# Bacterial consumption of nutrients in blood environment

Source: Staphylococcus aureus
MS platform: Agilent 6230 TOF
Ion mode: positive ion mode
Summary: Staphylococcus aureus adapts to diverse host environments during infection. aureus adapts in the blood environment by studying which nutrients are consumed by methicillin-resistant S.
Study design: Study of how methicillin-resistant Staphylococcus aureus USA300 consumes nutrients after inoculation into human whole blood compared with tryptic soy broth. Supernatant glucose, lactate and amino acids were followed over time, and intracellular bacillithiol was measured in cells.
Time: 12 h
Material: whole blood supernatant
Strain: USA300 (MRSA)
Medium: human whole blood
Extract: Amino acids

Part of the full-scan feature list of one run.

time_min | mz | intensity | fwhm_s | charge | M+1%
12.50 | 141.961 | 7.0e3 | 16 | - | -
12.51 | 61.030 | 3.5e4 | 25 | - | -
12.51 | 241.038 | 1.7e4 | 23 | - | -
12.51 | 200.040 | 1.5e4 | 15 | - | -
12.51 | 339.042 | 7.3e3 | 14 | - | -
12.51 | 266.177 | 7.3e3 | 9 | - | -
12.53 | 152.949 | 6.7e3 | 37 | - | -
12.55 | 360.693 | 1.6e4 | 14 | 2 | 51
12.55 | 199.078 | 6.8e3 | 10 | - | -
12.55 | 263.178 | 6.6e3 | 11 | - | -
12.55 | 198.121 | 6.5e3 | 11 | - | -
12.56 | 252.020 | 1.3e4 | 55 | - | -
12.56 | 237.008 | 1.2e4 | 28 | - | -
12.56 | 295.047 | 1.1e4 | 14 | - | -
12.58 | 157.025 | 1.7e4 | 11 | - | -
12.58 | 113.045 | 9.4e3 | 13 | - | -
12.58 | 318.026 | 7.7e3 | 25 | - | -
12.58 | 241.205 | 7.5e3 | 8 | - | -
12.60 | 159.014 | 1.5e4 | 7 | - | -
12.61 | 273.109 | 9.1e3 | 10 | - | -
12.61 | 158.010 | 8.1e3 | 11 | - | -
12.68 | 313.024 | 7.0e3 | 6 | - | -
12.70 | 161.130 | 3.4e4 | 12 | - | -
12.70 | 162.143 | 1.4e4 | 14 | - | -
12.71 | 307.036 | 8.4e3 | 45 | - | -
12.73 | 157.169 | 1.7e4 | 9 | - | -
12.75 | 89.105 | 3.6e4 | 12 | - | -
12.75 | 200.031 | 9.3e3 | 9 | - | -
12.78 | 316.689 | 1.2e4 | 7 | - | -
12.78 | 288.119 | 1.0e4 | 8 | - | -
12.78 | 354.061 | 7.5e3 | 7 | - | -
12.80 | 265.179 | 1.0e4 | 13 | - | -
12.80 | 235.966 | 8.6e3 | 15 | - | -
12.80 | 144.115 | 6.9e3 | 5 | - | -
12.80 | 158.154 | 6.7e3 | 7 | - | -
12.81 | 223.204 | 8.8e3 | 75 | - | -
12.83 | 335.035 | 2.6e4 | 39 | - | -
12.83 | 340.049 | 9.2e3 | 30 | - | -
12.85 | 276.998 | 1.4e4 | 26 | - | -
12.85 | 190.174 | 6.6e3 | 5 | - | -
12.86 | 274.997 | 1.3e4 | 37 | - | -
12.86 | 206.166 | 9.2e3 | 11 | - | -
12.88 | 113.106 | 1.9e4 | 33 | - | -
12.88 | 112.553 | 1.3e4 | 24 | - | -
12.88 | 285.031 | 1.0e4 | 8 | - | -
12.88 | 238.097 | 6.7e3 | 7 | - | -
12.90 | 228.101 | 3.3e4 | 26 | - | -
12.90 | 387.006 | 2.6e4 | 44 | - | -
12.90 | 211.091 | 2.5e4 | 93 | - | -
12.90 | 215.104 | 2.1e4 | 12 | - | -
12.90 | 367.069 | 1.8e4 | 33 | - | -
12.90 | 333.032 | 1.7e4 | 51 | - | -
12.90 | 233.093 | 1.4e4 | 8 | - | -
12.90 | 295.043 | 1.2e4 | 27 | - | -
12.90 | 235.012 | 1.1e4 | 36 | - | -
12.90 | 159.011 | 1.1e4 | 14 | - | -
12.90 | 276.066 | 8.0e3 | 7 | - | -
12.90 | 371.075 | 7.6e3 | 24 | - | -
12.90 | 371.003 | 7.3e3 | 23 | - | -
12.90 | 370.060 | 6.9e3 | 24 | - | -
12.91 | 223.071 | 2.4e4 | 29 | - | -
12.91 | 350.054 | 2.3e4 | 33 | - | -
12.91 | 210.093 | 2.2e4 | 12 | - | -
12.91 | 205.057 | 1.9e4 | 13 | - | -
12.91 | 58.065 | 1.5e4 | 25 | - | -
12.91 | 126.100 | 1.4e4 | 12 | - | -
12.91 | 170.068 | 1.2e4 | 6 | - | -
12.91 | 189.059 | 9.6e3 | 13 | - | -
12.91 | 233.972 | 9.1e3 | 29 | - | -
12.91 | 357.063 | 8.3e3 | 20 | - | -
12.91 | 326.050 | 8.3e3 | 33 | - | -
12.91 | 326.994 | 8.0e3 | 15 | - | -
12.93 | 328.965 | 2.8e4 | 32 | - | -
12.93 | 229.121 | 2.5e4 | 136 | - | -
12.93 | 317.128 | 2.4e4 | 10 | - | -
12.93 | 369.990 | 2.1e4 | 32 | - | -
12.93 | 193.080 | 2.1e4 | 11 | - | -
12.93 | 229.052 | 1.4e4 | 137 | - | -
12.93 | 262.103 | 1.3e4 | 13 | - | -
12.93 | 293.045 | 1.3e4 | 41 | - | -
12.93 | 196.082 | 1.3e4 | 18 | - | -
12.93 | 149.578 | 1.1e4 | 52 | - | -
12.93 | 288.114 | 1.1e4 | 157 | - | -
12.93 | 272.969 | 1.1e4 | 12 | - | -
12.93 | 189.061 | 1.0e4 | 31 | - | -
12.93 | 130.541 | 1.0e4 | 4 | - | -
12.93 | 198.105 | 9.1e3 | 10 | - | -
12.93 | 389.035 | 8.9e3 | 15 | - | -
12.93 | 182.995 | 8.8e3 | 24 | - | -
12.93 | 113.047 | 8.5e3 | 16 | - | -
12.93 | 343.062 | 8.4e3 | 20 | - | -
12.93 | 145.006 | 7.3e3 | 6 | - | -
12.93 | 125.551 | 7.3e3 | 11 | - | -
12.93 | 338.048 | 7.0e3 | 14 | - | -
12.93 | 266.094 | 6.9e3 | 8 | - | -
12.93 | 109.533 | 6.6e3 | 14 | - | -
12.93 | 67.522 | 6.6e3 | 13 | - | -
12.95 | 317.127 | 2.3e4 | 118 | - | -
12.95 | 302.967 | 1.4e4 | 63 | - | -
12.95 | 147.014 | 1.1e4 | 13 | - | -
12.95 | 181.984 | 9.4e3 | 9 | - | -
12.95 | 283.033 | 8.6e3 | 24 | - | -
12.95 | 140.954 | 8.5e3 | 7 | - | -
12.95 | 150.022 | 8.4e3 | 20 | - | -
12.95 | 343.069 | 7.4e3 | 13 | - | -
12.96 | 116.527 | 2.1e4 | 10 | - | -
12.96 | 248.093 | 1.9e4 | 57 | - | -
12.96 | 217.115 | 1.7e4 | 17 | - | -
12.96 | 322.184 | 1.5e4 | 10 | - | -
12.96 | 200.038 | 1.3e4 | 7 | - | -
12.96 | 250.106 | 1.2e4 | 16 | - | -
12.96 | 257.130 | 1.2e4 | 21 | - | -
12.96 | 310.048 | 1.2e4 | 18 | - | -
12.96 | 327.076 | 1.1e4 | 14 | - | -
12.96 | 395.224 | 9.3e3 | 10 | - | -
12.96 | 179.540 | 9.3e3 | 9 | - | -
12.96 | 359.013 | 8.5e3 | 43 | - | -
12.96 | 789.384 | 7.2e3 | 13 | - | -
12.96 | 345.017 | 6.8e3 | 58 | - | -
12.98 | 114.088 | 1.9e4 | 7 | - | -
12.98 | 216.052 | 1.4e4 | 15 | - | -
12.98 | 442.225 | 1.1e4 | 11 | 3 | 76
12.98 | 285.082 | 1.1e4 | 6 | - | -
12.98 | 249.102 | 1.1e4 | 18 | - | -
12.98 | 249.146 | 7.9e3 | 6 | - | -
12.98 | 224.102 | 7.6e3 | 13 | - | -
12.98 | 238.107 | 7.4e3 | 11 | - | -
12.98 | 303.036 | 6.8e3 | 21 | - | -
13.00 | 408.540 | 1.5e4 | 10 | 3 | 77
13.00 | 204.050 | 8.6e3 | 6 | - | -
13.00 | 381.215 | 7.3e3 | 30 | - | -
13.00 | 352.977 | 6.9e3 | 19 | - | -
13.00 | 249.208 | 6.5e3 | 8 | - | -
13.01 | 310.055 | 1.1e4 | 27 | - | -
13.01 | 365.525 | 1.1e4 | 7 | - | -
13.03 | 175.024 | 2.9e4 | 46 | - | -
13.03 | 200.178 | 2.4e4 | 12 | - | -
13.05 | 265.109 | 3.5e4 | 180 | - | -
13.05 | 141.033 | 1.7e4 | 18 | - | -
13.05 | 236.094 | 1.7e4 | 39 | - | -
13.05 | 158.162 | 1.3e4 | 9 | - | -
13.05 | 203.104 | 1.1e4 | 20 | - | -
13.05 | 263.178 | 6.4e3 | 8 | - | -
13.06 | 221.066 | 3.6e4 | 43 | - | -
13.06 | 182.070 | 2.3e4 | 55 | - | -
13.06 | 223.124 | 1.9e4 | 27 | - | -
13.06 | 235.091 | 1.8e4 | 8 | - | -
13.06 | 251.115 | 1.2e4 | 5 | - | -
13.06 | 216.060 | 1.2e4 | 6 | - | -
13.06 | 204.045 | 8.5e3 | 18 | - | -
13.08 | 222.109 | 1.2e4 | 47 | - | -
13.08 | 250.108 | 1.2e4 | 62 | - | -
13.08 | 246.475 | 1.0e4 | 5 | - | -
13.08 | 369.215 | 8.5e3 | 6 | - | -
13.08 | 273.074 | 8.5e3 | 14 | - | -
13.08 | 158.080 | 7.5e3 | 19 | - | -
13.10 | 217.112 | 2.0e4 | 469 | - | -
13.10 | 196.088 | 1.5e4 | 14 | - | -
13.10 | 365.173 | 1.1e4 | 71 | - | -
13.10 | 291.093 | 8.3e3 | 19 | - | -
13.10 | 229.201 | 6.7e3 | 12 | - | -
13.11 | 293.175 | 1.1e4 | 32 | - | -
13.11 | 265.178 | 9.9e3 | 17 | - | -
13.11 | 189.112 | 8.1e3 | 13 | - | -
13.11 | 308.226 | 7.4e3 | 5 | - | -
13.11 | 399.247 | 7.2e3 | 52 | - | -
13.11 | 337.062 | 6.9e3 | 13 | - | -
13.11 | 413.226 | 6.6e3 | 33 | - | -
13.13 | 127.122 | 2.1e4 | 15 | - | -
13.13 | 210.099 | 2.1e4 | 23 | - | -
13.13 | 291.099 | 8.2e3 | 22 | - | -
13.15 | 73.586 | 1.4e4 | 9 | - | -
13.15 | 94.095 | 9.6e3 | 6 | - | -
13.15 | 287.090 | 9.5e3 | 11 | - | -
13.15 | 305.111 | 9.3e3 | 11 | - | -
13.15 | 224.107 | 7.3e3 | 11 | - | -
13.16 | 323.045 | 8.3e3 | 60 | - | -
13.16 | 249.210 | 6.7e3 | 12 | - | -
13.18 | 248.094 | 1.3e4 | 10 | - | -
13.21 | 144.124 | 2.7e4 | 13 | - | -
13.21 | 239.185 | 1.3e4 | 10 | - | -
13.21 | 257.133 | 1.1e4 | 15 | - | -
13.21 | 192.054 | 9.2e3 | 39 | - | -
13.21 | 262.095 | 8.9e3 | 26 | - | -
13.23 | 156.150 | 2.9e4 | 14 | - | -
13.23 | 357.254 | 2.6e4 | 14 | 1 | 29
13.23 | 223.088 | 1.9e4 | 6 | - | -
13.23 | 310.206 | 1.6e4 | 88 | - | -
13.23 | 381.218 | 8.8e3 | 5 | - | -
13.23 | 339.210 | 8.0e3 | 73 | - | -
13.23 | 280.172 | 7.7e3 | 7 | - | -
13.23 | 147.018 | 7.6e3 | 16 | - | -
13.23 | 173.177 | 7.6e3 | 9 | - | -
13.23 | 520.342 | 7.0e3 | 37 | - | -
13.23 | 263.183 | 6.7e3 | 8 | - | -
13.25 | 303.092 | 9.3e3 | 54 | - | -
13.26 | 159.150 | 1.3e4 | 13 | - | -
13.28 | 322.191 | 1.6e4 | 34 | - | -
13.28 | 295.211 | 1.6e4 | 30 | - | -
13.30 | 123.017 | 1.5e4 | 10 | - | -
